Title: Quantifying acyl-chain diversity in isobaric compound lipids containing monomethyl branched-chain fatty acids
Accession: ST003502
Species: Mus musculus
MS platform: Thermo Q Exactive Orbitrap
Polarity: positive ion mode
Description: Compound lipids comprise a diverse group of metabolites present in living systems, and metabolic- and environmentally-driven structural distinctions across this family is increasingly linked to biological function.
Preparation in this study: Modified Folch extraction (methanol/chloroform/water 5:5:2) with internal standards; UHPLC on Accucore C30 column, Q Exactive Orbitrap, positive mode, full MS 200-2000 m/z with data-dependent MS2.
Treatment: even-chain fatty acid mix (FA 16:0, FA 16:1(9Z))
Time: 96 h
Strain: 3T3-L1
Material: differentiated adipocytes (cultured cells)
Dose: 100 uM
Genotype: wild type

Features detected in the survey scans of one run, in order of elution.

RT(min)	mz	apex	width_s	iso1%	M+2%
25.91	868.776	2.0e6	8	-	-
25.91	533.492	1.4e6	11	52	-
25.94	789.733	1.5e6	10	77	-
25.94	844.773	6.8e5	6	-	-
25.94	834.788	5.3e5	9	-	-
25.94	634.452	4.7e5	25	-	-
25.95	1634.445	3.6e6	8	100	70
25.95	1629.492	1.7e6	6	143	69
25.95	202.687	7.3e5	8	-	-
25.95	433.330	3.2e5	15	-	-
25.96	854.806	1.9e6	9	-	-
25.96	523.472	1.5e6	8	51	-
25.96	1603.472	1.0e6	5	131	-
25.96	202.938	3.5e5	7	-	-
25.98	860.769	3.8e6	5	56	-
25.98	810.691	2.4e6	6	-	-
25.98	790.692	2.1e6	4	-	-
25.98	780.707	2.0e6	5	74	-
25.98	547.471	1.9e6	9	47	-
25.98	766.692	1.9e6	4	66	-
25.98	663.453	1.6e6	5	45	-
25.98	879.741	1.4e6	7	48	-
25.98	853.726	1.4e6	3	-	-
25.98	521.456	9.5e5	10	43	-
25.98	521.492	9.4e5	6	-	-
25.98	825.693	9.0e5	3	-	-
25.98	508.480	7.8e5	9	-	-
25.98	764.573	5.3e5	13	-	-
25.99	1608.430	2.6e6	7	104	53
25.99	831.684	2.1e6	9	51	29
25.99	561.487	1.1e6	11	48	-
25.99	563.538	6.2e5	4	-	-
26.01	509.492	3.8e6	9	42	-
26.01	818.759	2.2e6	9	58	-
26.01	883.709	4.2e5	4	-	-
26.02	763.717	1.2e6	8	52	-
26.02	940.831	6.9e5	11	85	-
26.02	785.698	5.8e5	6	-	-
26.04	535.473	1.9e6	13	44	-
26.04	419.315	6.4e5	10	-	-
